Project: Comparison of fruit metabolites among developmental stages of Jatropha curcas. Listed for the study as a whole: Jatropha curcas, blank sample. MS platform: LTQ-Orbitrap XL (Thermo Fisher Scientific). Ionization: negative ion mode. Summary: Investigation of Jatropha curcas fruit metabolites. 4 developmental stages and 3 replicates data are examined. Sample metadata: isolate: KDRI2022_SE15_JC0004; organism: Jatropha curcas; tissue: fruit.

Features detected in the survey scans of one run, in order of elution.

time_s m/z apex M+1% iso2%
612 733.201 1.2e5 30 -
614 177.040 3.8e5 - -
619 809.217 2.2e5 26 -
619 172.061 2.2e5 - -
619 376.124 1.5e5 - -
619 330.119 1.5e5 - -
623 553.196 1.1e5 - -
628 202.072 2.8e5 - -
630 477.143 5.5e5 20 -
630 348.004 2.6e5 15 -
630 257.077 1.8e5 - -
630 958.360 1.3e5 44 -
631 308.098 1.9e5 - -
633 171.030 1.2e5 - -
635 173.009 2.5e5 - -
635 174.040 1.6e5 - -
635 215.032 1.4e5 - -
635 386.075 1.2e5 - -
635 401.021 1.1e5 - -
635 256.935 9.7e4 - -
637 611.142 5.7e5 17 7
637 441.930 1.3e5 - -
638 295.103 9.6e4 - -
640 1321.645 1.5e5 - -
640 188.056 7.7e4 - -
642 232.046 8.8e4 - -
642 194.032 7.8e4 - -
644 128.959 3.5e5 - -
644 399.024 1.7e5 - -
646 199.066 7.6e4 - -
647 169.025 1.9e5 - -
649 355.030 2.6e5 - -
649 172.061 1.6e5 - -
649 350.109 7.4e4 - -
651 528.164 2.9e5 - -
651 444.921 7.8e4 - -
654 421.134 3.2e5 - -
654 1319.647 1.9e5 84 -
654 444.089 7.4e4 - -
656 941.259 3.1e5 34 11
656 208.063 1.1e5 - -
656 302.923 8.5e4 - -
658 471.134 2.7e5 15 -
658 112.985 1.5e5 - -
658 416.088 8.5e4 - -
658 233.066 7.9e4 - -
658 174.956 7.7e4 - -
660 279.038 9.2e4 - -
660 257.175 9.0e4 - -
661 865.294 1.8e5 - -
661 1135.654 1.1e5 - -
663 266.964 5.9e5 - -
663 254.938 1.1e5 - -
663 265.970 9.6e4 - -
665 432.062 1.8e5 22 -
665 173.009 1.8e5 - -
665 463.030 1.1e5 - -
665 411.097 9.6e4 - -
667 384.078 3.2e5 21 -
667 647.166 1.3e5 - -
669 219.965 5.3e5 - -
669 395.110 2.6e5 - -
669 268.961 9.4e4 - -
670 927.280 1.5e5 - -
670 209.055 7.5e4 - -
672 164.950 1.6e5 - -
674 649.364 8.6e4 - -
676 724.237 1.2e5 53 -
679 205.035 2.5e5 - -
683 204.087 2.7e5 11 -
683 169.014 2.0e5 - -
683 295.102 1.0e5 - -
684 187.024 5.8e5 5 -
684 350.097 2.5e5 19 -
684 698.089 1.4e5 - -
684 439.933 1.2e5 - -
684 518.122 7.4e4 - -
686 326.012 6.6e5 - -
686 653.031 2.0e5 - -
686 326.514 1.3e5 - -
688 348.075 8.8e4 - -
690 189.040 1.4e5 - -
692 130.051 2.1e5 - -
693 194.031 3.3e5 - -
693 396.102 7.4e4 - -
695 219.077 2.4e5 - -
695 793.222 2.0e5 30 -
695 265.082 1.6e5 - -
695 381.066 9.3e4 - -
697 333.057 8.2e4 - -
699 592.170 6.9e5 27 -
699 463.030 2.9e5 - -
699 205.035 2.6e5 - -
699 279.038 2.5e5 - -
699 145.050 1.9e5 - -
699 465.027 1.5e5 - -
699 306.057 1.0e5 - -
699 175.024 7.3e4 - -
699 188.056 7.2e4 - -
700 361.088 2.1e5 - -
